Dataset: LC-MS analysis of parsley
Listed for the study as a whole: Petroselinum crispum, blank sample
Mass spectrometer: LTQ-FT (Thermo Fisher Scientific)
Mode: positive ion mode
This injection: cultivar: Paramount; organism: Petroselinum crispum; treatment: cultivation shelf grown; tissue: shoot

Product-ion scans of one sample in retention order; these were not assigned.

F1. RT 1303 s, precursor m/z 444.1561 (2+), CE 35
297.0725 4
299.0374 2
312.1255 5
323.0696 4
337.9485 2
340.0810 100
340.8775 8
341.9164 3
354.1104 2
365.1073 4
398.1797 21
399.2207 5
426.3820 9
427.1252 3

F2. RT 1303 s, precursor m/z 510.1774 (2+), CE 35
261.2653 3
300.1832 4
302.0367 13
348.1501 6
362.0200 3
391.3878 4
405.9706 100
406.6387 21
451.7003 3
463.1888 6
471.3707 5
493.1451 5

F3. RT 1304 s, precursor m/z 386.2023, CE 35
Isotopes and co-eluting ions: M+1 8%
258.9737 100
271.8277 20
294.9198 76
310.8557 62
312.2170 16
319.3637 27
343.3134 24
350.9573 20
362.6775 27
366.0574 54
368.3740 97
369.2519 25

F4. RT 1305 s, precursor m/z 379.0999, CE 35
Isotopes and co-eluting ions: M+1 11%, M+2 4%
181.2265 34
201.0064 20
202.0315 16
230.9778 35
247.0492 100
263.0873 17
275.9135 78
277.0371 64
288.8636 24
313.0779 54
334.2288 39
342.0055 22
360.7447 45
361.4359 35

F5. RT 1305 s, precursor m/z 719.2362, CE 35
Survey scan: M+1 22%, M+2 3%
397.2341 96
480.9252 100
557.0248 56
573.6509 76
651.8976 85
701.1423 66

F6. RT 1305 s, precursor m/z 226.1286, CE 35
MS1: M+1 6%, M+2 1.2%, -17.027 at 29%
162.9197 10
208.7928 100

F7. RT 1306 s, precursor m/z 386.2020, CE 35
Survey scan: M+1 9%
177.1123 38
189.0419 16
224.8772 25
326.3559 64
328.3113 25
362.2057 23
368.2198 100
369.0884 38

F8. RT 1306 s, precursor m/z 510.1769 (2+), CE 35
227.2132 9
302.1047 29
347.9525 11
377.4240 9
379.1836 20
406.1082 100
417.2459 8
448.7888 9
492.7116 11

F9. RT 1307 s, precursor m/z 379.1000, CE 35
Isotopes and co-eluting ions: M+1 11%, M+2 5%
247.0656 100
272.1483 87
273.1886 58
276.0565 49
277.0255 74
291.0564 54
304.7239 46
312.9037 48
320.9459 41
331.9500 49
333.1487 82
334.2149 58
361.3905 82
373.3860 64

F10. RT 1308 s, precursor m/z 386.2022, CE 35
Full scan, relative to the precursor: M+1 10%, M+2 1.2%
165.0349 19
207.1524 31
252.2872 19
253.1672 19
254.1628 19
295.0537 100
314.6973 39
326.2372 28
350.4247 21
356.1231 25
368.3184 61
369.3370 29

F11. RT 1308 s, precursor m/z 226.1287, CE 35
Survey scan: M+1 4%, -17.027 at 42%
162.9384 9
208.7655 100

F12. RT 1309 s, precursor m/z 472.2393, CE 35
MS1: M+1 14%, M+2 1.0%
264.0031 6
278.0604 5
295.0698 3
309.9773 3
324.0233 8
336.2410 4
354.1225 3
368.1028 64
368.9620 8
380.2020 11
389.0309 3
394.9700 9
408.0882 3
426.0683 100

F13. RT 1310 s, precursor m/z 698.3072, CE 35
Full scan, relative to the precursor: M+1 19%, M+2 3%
389.0447 74
636.7282 100
662.4052 67

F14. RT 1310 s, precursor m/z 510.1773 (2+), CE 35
204.2914 34
362.3045 24
406.0952 100
408.6133 33
420.0306 26
491.3599 57

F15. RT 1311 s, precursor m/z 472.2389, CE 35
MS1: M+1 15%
190.2379 4
258.2850 3
280.1333 3
281.7867 3
322.9921 5
324.0976 21
340.3198 5
344.7481 7
367.8453 47
376.4352 5
380.1712 21
426.1794 100
436.3045 3
448.5182 4

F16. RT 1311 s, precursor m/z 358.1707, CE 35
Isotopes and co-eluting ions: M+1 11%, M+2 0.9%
127.0448 6
209.9328 6
257.0133 6
258.0934 7
259.8101 10
294.8677 14
296.2034 77
312.3463 21
313.0746 16
314.7048 28
327.1392 5
328.9041 7
341.1329 37
341.7812 100

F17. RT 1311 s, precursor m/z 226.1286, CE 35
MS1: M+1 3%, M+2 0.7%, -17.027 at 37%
162.8573 10
180.0234 2
208.8211 100

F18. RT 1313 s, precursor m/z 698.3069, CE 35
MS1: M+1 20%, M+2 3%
341.8661 69
384.9272 60
513.2988 82
527.9622 100

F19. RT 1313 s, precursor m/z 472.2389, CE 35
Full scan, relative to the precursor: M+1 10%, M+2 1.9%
264.3108 9
302.1100 5
323.3540 6
367.2623 5
368.1107 71
388.4373 9
389.7213 5
395.1626 5
396.3337 7
425.2435 26
426.1928 100
436.3893 10
448.0714 19
454.3572 6

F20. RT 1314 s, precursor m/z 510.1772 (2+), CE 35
339.8061 43
405.9630 65
463.0530 40
472.1644 100
491.6373 55
492.2484 51

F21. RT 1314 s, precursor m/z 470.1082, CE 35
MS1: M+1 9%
219.2310 4
251.2085 5
275.9007 5
322.0908 8
336.1240 4
378.1043 13
423.4800 7
424.1202 100
451.3560 2
452.2688 3

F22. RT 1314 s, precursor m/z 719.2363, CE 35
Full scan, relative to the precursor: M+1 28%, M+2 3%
422.6678 100
569.9868 30

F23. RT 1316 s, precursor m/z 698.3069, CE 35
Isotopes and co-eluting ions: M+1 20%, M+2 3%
597.9824 80
608.1990 100

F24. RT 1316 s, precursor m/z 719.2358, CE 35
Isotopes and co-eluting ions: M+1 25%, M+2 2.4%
397.2138 64
540.7265 100
567.6290 64
622.4813 92

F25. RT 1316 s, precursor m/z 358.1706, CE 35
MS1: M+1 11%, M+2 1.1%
105.8680 4
197.0644 3
286.3104 2
295.0557 5
296.1328 25
312.3561 7
313.0631 7
331.2419 4
340.4192 100
342.0978 10

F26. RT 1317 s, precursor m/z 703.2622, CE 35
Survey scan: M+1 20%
231.8774 29
232.9915 48
243.1248 64
264.9879 47
363.2130 60
495.3116 47
532.0419 89
536.2979 43
598.6525 80
605.2849 56
685.2490 100

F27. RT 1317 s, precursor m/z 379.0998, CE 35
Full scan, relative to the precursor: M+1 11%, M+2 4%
143.9078 14
156.1155 16
179.0645 47
187.1364 14
191.2431 15
258.2419 16
291.0632 20
305.2007 38
320.0019 15
324.1901 17
333.9907 63
335.2373 21
336.1021 100
362.2867 46

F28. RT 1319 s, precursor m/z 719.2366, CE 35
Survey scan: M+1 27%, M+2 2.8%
550.5062 100
588.3735 39
592.7394 51

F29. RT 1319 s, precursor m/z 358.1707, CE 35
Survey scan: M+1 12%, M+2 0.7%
105.9258 2
149.9767 3
197.0084 3
259.0836 3
259.9740 3
273.3259 3
294.8468 6
296.1467 31
313.3520 2
315.1262 2
340.4181 100

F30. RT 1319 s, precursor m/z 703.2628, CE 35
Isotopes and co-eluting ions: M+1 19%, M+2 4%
361.9294 36
363.0740 100
538.6664 56
612.0850 34
635.7886 34
657.0418 50
